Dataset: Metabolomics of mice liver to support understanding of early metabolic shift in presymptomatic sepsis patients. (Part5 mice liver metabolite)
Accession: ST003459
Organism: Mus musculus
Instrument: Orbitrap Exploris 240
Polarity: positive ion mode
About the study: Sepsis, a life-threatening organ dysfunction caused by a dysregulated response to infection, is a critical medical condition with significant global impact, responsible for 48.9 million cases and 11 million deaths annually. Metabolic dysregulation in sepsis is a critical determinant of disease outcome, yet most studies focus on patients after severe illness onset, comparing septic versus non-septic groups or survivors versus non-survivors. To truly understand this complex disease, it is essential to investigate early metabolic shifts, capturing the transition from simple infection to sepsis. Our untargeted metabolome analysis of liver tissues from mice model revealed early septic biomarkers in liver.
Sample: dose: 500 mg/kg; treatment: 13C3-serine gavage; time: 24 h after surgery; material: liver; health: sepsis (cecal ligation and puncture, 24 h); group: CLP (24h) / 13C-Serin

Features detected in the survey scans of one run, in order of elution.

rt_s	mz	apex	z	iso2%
431	790.303	5.7e5	-	-
431	808.945	5.6e5	2	-
431	719.386	5.5e5	-	-
431	811.634	5.1e5	-	-
431	699.579	4.9e5	-	-
431	806.688	4.8e5	-	-
431	717.390	4.5e5	-	-
431	875.472	3.6e5	-	-
431	779.086	3.0e5	-	-
431	163.977	2.2e5	-	-
431	839.977	1.6e6	1	-
431	733.173	1.4e6	-	-
431	756.751	1.1e6	3	-
431	710.989	1.1e6	-	-
431	732.950	1.0e6	3	-
431	344.255	8.3e5	-	-
431	806.561	7.7e5	-	-
431	789.985	7.0e5	-	-
431	659.957	6.4e5	-	-
431	732.839	5.9e5	-	-
431	789.760	5.8e5	3	-
431	711.389	5.5e5	-	-
431	738.111	5.4e5	-	-
431	824.818	5.4e5	-	-
431	790.213	5.3e5	3	-
431	843.222	5.0e5	-	-
431	742.092	4.6e5	3	-
431	710.786	4.4e5	-	-
431	560.321	4.4e5	-	-
431	803.292	4.4e5	3	-
431	845.724	4.2e5	-	-
431	853.705	3.9e5	-	-
431	707.381	3.1e5	-	-
432	672.784	1.7e6	-	-
432	672.183	1.5e6	-	-
432	711.089	1.1e6	-	-
432	672.985	1.1e6	-	-
432	698.411	9.9e5	3	-
432	789.875	9.4e5	-	-
432	560.487	8.5e5	-	-
432	560.654	7.8e5	-	-
432	858.235	5.8e5	-	-
432	824.947	3.9e5	-	-
432	88.076	3.0e5	-	-
432	117.091	2.5e5	-	-
433	251.185	2.1e6	1	-
433	547.312	1.9e6	2	-
433	830.452	6.1e5	-	-
433	686.792	5.9e5	-	-
433	756.628	5.8e5	-	-
433	857.985	5.3e5	-	-
433	686.591	4.2e5	-	-
433	686.992	3.7e5	-	-
433	673.369	1.2e6	3	-
433	749.758	8.0e5	-	-
433	830.253	7.4e5	-	-
433	818.136	4.5e5	3	-
434	177.112	9.9e5	-	-
434	710.413	9.2e5	-	-
434	825.212	7.5e5	2	-
434	817.471	6.9e5	-	-
434	836.966	5.8e5	-	-
434	839.815	5.5e5	-	-
434	825.466	5.3e5	2	-
434	621.363	4.5e5	-	-
434	649.866	4.1e5	-	-
434	167.107	3.4e5	-	-
434	776.922	3.2e5	-	-
434	887.481	2.8e5	-	-
434	101.060	2.6e5	-	-
434	864.980	2.5e5	-	-
435	827.644	2.1e6	-	-
435	709.553	1.4e6	1	39
435	746.853	1.3e6	-	-
435	746.995	1.3e6	-	-
435	870.994	1.1e6	2	-
435	103.039	1.0e6	-	-
435	199.094	1.0e6	-	-
435	155.047	1.0e6	-	-
435	746.710	9.0e5	-	-
435	649.237	8.5e5	-	-
435	871.327	8.2e5	-	-
435	741.840	7.9e5	-	-
435	870.826	7.7e5	3	-
435	746.566	7.4e5	-	-
435	818.642	7.1e5	-	-
435	741.982	6.9e5	-	-
435	741.696	5.9e5	-	-
435	649.111	5.9e5	-	-
435	836.799	5.7e5	2	-
435	712.417	4.7e5	-	-
435	742.128	3.6e5	-	-
435	871.661	3.2e5	-	-
435	701.404	2.6e5	-	-
435	711.699	1.6e6	-	-
435	712.272	1.2e6	-	-
435	830.983	1.1e6	-	-
435	861.489	8.6e5	-	-
435	829.980	8.5e5	-	-
435	689.595	7.1e5	-	-
435	686.393	6.9e5	-	-
435	689.795	5.4e5	-	-
435	191.972	4.2e5	-	-
436	843.731	1.0e6	-	-
436	675.186	8.0e5	-	-
436	861.739	8.0e5	-	-
436	179.107	7.8e5	-	-
436	675.388	6.6e5	-	-
436	392.255	5.7e5	-	-
436	689.193	3.8e5	-	-
436	239.149	2.1e5	-	-
437	684.943	1.0e6	-	-
437	843.981	1.0e6	-	-
437	532.327	7.5e5	3	-
437	151.112	5.9e5	-	-
437	684.799	5.1e5	-	-
437	202.144	3.9e5	-	-
437	123.117	3.6e5	-	-
437	675.588	3.5e5	-	-
437	183.102	3.0e5	-	-
437	837.467	2.8e5	-	-
437	73.065	1.8e5	-	-
437	231.207	1.8e6	-	-
437	792.706	1.1e6	2	-
437	798.763	4.1e5	3	-
438	792.956	7.6e5	-	-
439	781.795	1.8e6	-	-
439	227.125	1.7e6	-	-
439	172.133	1.6e6	-	-
439	155.107	8.3e5	-	-
439	782.127	7.4e5	-	-
440	358.270	7.7e5	-	-
441	764.427	8.5e5	-	-
441	844.232	6.1e5	-	-
441	755.856	5.0e5	-	-
442	783.435	1.6e6	-	-
442	783.565	1.5e6	-	-
442	839.323	1.0e6	-	-
442	827.451	8.0e5	-	-
442	783.632	1.4e6	-	-
442	774.294	6.8e5	-	-
443	255.207	2.0e6	-	-
443	783.700	1.4e6	-	-
443	734.469	9.7e5	-	-
444	254.173	1.9e6	-	-
444	782.171	1.3e6	-	-
444	183.138	1.1e6	-	-
444	758.542	1.1e6	-	-
444	866.619	6.6e5	-	-
444	688.933	1.5e6	-	-
444	689.045	1.3e6	-	-
444	265.070	1.2e6	-	-
444	689.156	8.9e5	-	-
444	701.164	8.2e5	-	-
444	901.349	7.3e5	-	-
444	901.639	6.0e5	-	-
445	805.311	9.3e5	-	-
446	767.025	1.3e6	-	-
446	766.989	6.4e5	-	-
446	766.952	1.5e6	-	-
446	828.228	6.7e5	-	-
448	728.406	1.6e6	-	-
448	771.772	1.7e6	-	-
448	758.368	1.2e6	-	-
448	734.699	1.2e6	-	-
448	309.227	1.1e6	-	-
448	827.433	7.7e5	-	-
449	746.814	1.9e6	-	-
449	775.232	1.2e6	-	-
449	857.148	7.8e5	-	-
449	768.034	6.1e5	-	-
450	963.292	2.1e6	-	-
450	775.436	1.4e6	-	-
450	775.033	1.2e6	-	-
450	203.086	7.0e5	-	-
450	821.780	6.1e5	-	-
454	212.164	1.1e6	-	-
454	158.027	9.8e5	-	-
454	236.072	9.5e5	-	-
454	197.152	4.6e5	-	-
454	83.085	3.8e5	-	-
454	209.154	2.7e5	-	-
455	214.180	1.9e6	-	-
455	268.188	9.5e5	-	-
456	159.065	8.5e5	-	-
456	743.823	7.4e5	-	-
456	743.425	6.2e5	-	-
456	743.625	5.4e5	-	-
456	170.117	2.7e5	-	-
457	203.128	1.4e6	-	-
457	185.117	3.9e5	-	-
458	181.122	1.4e6	-	-
458	167.107	2.3e5	-	-
459	381.254	1.0e6	-	-
459	549.344	6.5e5	-	-
460	819.652	1.7e6	1	-
460	683.211	1.7e6	-	-
460	205.143	1.2e6	-	-
460	205.122	5.0e5	-	-
460	315.134	6.9e5	-	-
